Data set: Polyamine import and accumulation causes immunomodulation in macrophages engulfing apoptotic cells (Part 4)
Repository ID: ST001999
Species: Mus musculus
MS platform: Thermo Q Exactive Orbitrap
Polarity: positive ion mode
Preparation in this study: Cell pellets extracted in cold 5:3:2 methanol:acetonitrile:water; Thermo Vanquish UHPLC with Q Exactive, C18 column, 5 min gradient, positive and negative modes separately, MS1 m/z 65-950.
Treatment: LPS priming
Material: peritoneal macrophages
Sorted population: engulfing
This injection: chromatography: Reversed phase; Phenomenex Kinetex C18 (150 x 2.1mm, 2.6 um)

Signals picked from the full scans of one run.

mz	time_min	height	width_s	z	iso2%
119.045	3.68	2.6e4	14	-	-
138.066	3.68	1.4e6	10	-	-
98.072	3.68	1.3e6	4	-	-
117.066	3.68	1.1e6	4	-	-
161.082	3.68	6.7e5	11	1	-
123.055	3.68	5.0e5	12	-	-
139.074	3.68	4.8e5	31	-	-
165.077	3.68	4.7e5	9	-	-
148.087	3.68	4.0e5	10	1	-
87.056	3.68	4.0e5	27	-	-
135.079	3.68	3.9e5	27	1	-
142.061	3.68	3.5e5	10	-	-
149.082	3.68	3.1e5	29	-	-
82.053	3.68	3.1e5	5	-	-
87.092	3.68	3.1e5	6	-	-
141.066	3.68	2.6e5	10	1	-
73.040	3.68	2.0e5	10	-	-
160.074	3.68	2.0e5	11	-	-
127.050	3.68	1.9e5	27	-	-
202.108	3.68	1.8e5	27	-	-
200.093	3.68	1.7e5	11	-	-
177.077	3.68	1.6e5	11	-	-
86.061	3.68	1.6e5	9	-	-
82.042	3.68	1.6e5	8	1	-
73.072	3.68	1.5e5	28	-	-
218.103	3.68	1.5e5	13	-	-
135.066	3.68	1.4e5	24	-	-
191.092	3.68	1.3e5	10	-	-
198.087	3.68	1.3e5	5	-	-
132.065	3.68	1.3e5	10	-	-
180.076	3.68	1.2e5	6	-	-
164.082	3.68	1.1e5	7	-	-
181.108	3.68	1.1e5	30	-	-
166.061	3.68	9.9e4	10	-	-
178.085	3.68	9.9e4	11	-	-
168.076	3.68	9.8e4	21	-	-
131.045	3.68	9.7e4	15	-	-
163.061	3.68	9.4e4	3	-	-
84.081	3.68	9.2e4	10	-	-
137.071	3.68	8.9e4	4	-	-
114.055	3.68	8.4e4	34	-	-
182.092	3.68	8.1e4	7	-	-
195.087	3.68	7.9e4	9	-	-
140.086	3.68	7.9e4	9	-	-
126.079	3.68	7.8e4	24	-	-
151.061	3.68	7.4e4	9	-	-
159.066	3.68	6.8e4	10	-	-
225.098	3.68	6.7e4	21	-	-
66.035	3.68	6.4e4	6	-	-
204.088	3.68	6.3e4	5	-	-
183.087	3.68	6.2e4	23	-	-
114.068	3.68	6.0e4	10	-	-
210.127	3.68	5.8e4	14	-	-
190.108	3.68	5.7e4	3	-	-
110.084	3.68	5.6e4	3	-	-
125.035	3.68	4.4e4	10	-	-
155.101	3.68	4.1e4	5	-	-
82.029	3.68	3.9e4	6	-	-
179.056	3.68	3.8e4	10	-	-
174.077	3.68	3.7e4	2	-	-
178.097	3.68	3.6e4	5	-	-
186.087	3.68	3.6e4	18	-	-
164.069	3.68	3.3e4	4	-	-
157.080	3.68	3.2e4	9	-	-
96.045	3.68	2.6e4	9	-	-
160.087	3.68	2.6e4	4	-	-
190.072	3.68	2.6e4	4	-	-
158.117	3.68	2.2e4	3	-	-
702.212	3.69	1.5e5	4	1	43
708.167	3.69	4.2e4	2	1	-
79.042	3.69	3.7e4	9	-	-
100.067	3.69	1.2e5	6	-	-
112.051	3.70	1.2e6	4	-	-
92.035	3.70	1.6e5	9	-	-
142.086	3.70	5.6e4	4	-	-
707.167	3.70	5.5e4	4	-	-
118.065	3.70	3.7e4	6	-	-
143.045	3.70	3.3e4	21	-	-
74.024	3.70	2.8e4	3	-	-
184.075	3.70	2.1e4	3	-	-
101.067	3.70	7.3e5	3	-	-
97.064	3.70	1.2e5	10	-	-
100.076	3.70	1.1e5	4	-	-
86.037	3.70	8.6e4	5	-	-
100.053	3.70	6.4e4	7	-	-
82.042	3.71	1.4e5	2	-	-
119.082	3.71	2.6e4	14	-	-
730.241	3.71	2.1e4	3	-	-
132.056	3.72	4.3e4	3	-	-
97.059	3.72	3.2e4	24	-	-
114.075	3.72	4.8e5	2	-	-
113.067	3.72	8.5e4	5	-	-
170.092	3.72	4.2e4	4	-	-
89.035	3.72	4.0e4	8	-	-
213.146	3.72	4.0e4	4	-	-
106.052	3.72	3.0e4	2	-	-
179.084	3.72	2.6e4	3	-	-
140.077	3.73	6.7e4	2	-	-
101.067	3.74	5.6e5	2	-	-
256.820	3.74	2.5e4	3	-	-
83.065	3.74	1.4e5	3	-	-
100.067	3.74	8.0e4	3	-	-
100.069	3.74	4.3e4	7	-	-
90.977	3.77	8.7e5	2	-	-
80.949	3.77	9.1e5	2	-	-
217.104	3.78	1.4e6	1	-	-
216.922	3.78	1.2e6	1	-	-
118.086	3.78	1.1e6	2	-	-
332.330	3.78	1.0e6	3	-	-
199.990	3.78	6.9e5	1	-	-
222.954	3.78	6.3e5	1	-	-
178.122	3.78	5.2e5	1	-	-
116.082	3.78	5.0e5	1	-	-
354.931	3.78	5.0e5	2	-	-
277.909	3.78	4.6e5	1	-	-
126.066	3.78	4.0e5	1	-	-
249.914	3.78	3.7e5	1	-	-
345.897	3.78	3.6e5	1	-	-
248.056	3.78	2.8e5	1	-	-
327.180	3.78	2.7e5	1	-	-
83.066	3.78	2.6e5	2	-	-
166.108	3.78	1.5e6	1	-	-
127.087	3.78	1.5e6	2	-	-
115.087	3.78	1.5e6	2	-	-
87.092	3.78	1.3e6	2	-	-
148.087	3.78	1.3e6	2	-	-
211.946	3.78	1.3e6	1	-	-
162.102	3.78	1.2e6	2	-	-
136.087	3.78	1.2e6	2	-	-
129.102	3.78	1.1e6	1	-	-
73.077	3.78	1.0e6	1	-	-
113.108	3.78	9.4e5	2	-	-
99.092	3.78	9.3e5	1	-	-
125.071	3.78	8.9e5	2	-	-
163.097	3.78	8.3e5	1	-	-
126.103	3.78	7.9e5	1	-	-
151.098	3.78	7.1e5	2	-	-
154.097	3.78	5.9e5	1	-	-
87.056	3.78	5.8e5	2	-	-
135.091	3.78	4.4e5	1	-	-
178.134	3.78	4.1e5	2	-	-
127.123	3.78	3.9e5	2	-	-
192.113	3.78	3.2e5	1	-	-
151.086	3.78	3.2e5	1	-	-
176.143	3.78	2.9e5	1	-	-
190.108	3.78	2.9e5	1	-	-
77.043	3.78	2.8e5	1	-	-
179.129	3.78	2.7e5	1	-	-
122.097	3.79	1.4e6	3	-	-
152.118	3.79	1.2e6	2	-	-
164.118	3.79	1.1e6	2	-	-
293.999	3.79	1.0e6	1	-	-
190.489	3.79	9.2e5	2	-	-
232.004	3.79	8.9e5	1	-	-
326.879	3.79	7.8e5	1	-	-
176.118	3.79	7.1e5	2	-	-
286.905	3.79	6.6e5	3	-	-
149.107	3.79	6.6e5	2	-	-
180.006	3.79	6.2e5	1	-	-
130.159	3.79	5.9e5	2	-	-
88.113	3.79	5.6e5	1	-	-
330.203	3.79	5.0e5	2	-	-
180.113	3.79	4.7e5	1	-	-
147.092	3.79	4.2e5	2	-	-
165.102	3.79	3.9e5	2	-	-
165.991	3.79	1.6e6	2	-	-
176.952	3.79	1.4e6	2	-	-
166.097	3.79	1.4e6	2	-	-
125.972	3.79	1.4e6	1	-	-
117.959	3.79	1.4e6	2	-	-
145.980	3.79	1.4e6	1	-	-
230.140	3.79	1.3e6	2	-	-
138.541	3.79	1.2e6	1	-	-
92.005	3.79	1.2e6	2	-	-
333.912	3.79	1.2e6	1	-	-
400.763	3.79	1.1e6	2	-	-
188.957	3.79	1.0e6	2	-	-
103.956	3.79	1.0e6	2	-	-
114.518	3.79	9.8e5	2	-	-
93.504	3.79	9.7e5	1	-	-
194.985	3.79	9.4e5	2	-	-
190.957	3.79	9.3e5	2	-	-
219.975	3.79	8.5e5	2	-	-
135.032	3.79	8.3e5	1	-	-
130.035	3.79	8.2e5	2	-	-
108.518	3.79	7.6e5	2	-	-
107.026	3.79	7.6e5	2	-	-
331.913	3.79	7.5e5	2	-	-
151.123	3.79	7.4e5	1	-	-
177.489	3.79	7.2e5	2	-	-
100.014	3.79	6.7e5	1	-	-
187.007	3.79	6.7e5	2	-	-
137.998	3.79	6.3e5	2	-	-
326.936	3.79	6.1e5	2	-	-
168.994	3.79	6.1e5	1	-	-
153.959	3.79	6.0e5	3	-	-
136.112	3.79	5.6e5	2	-	-
152.082	3.79	4.0e5	2	-	-
114.559	3.80	1.3e6	2	-	-
157.988	3.80	1.2e6	2	-	-
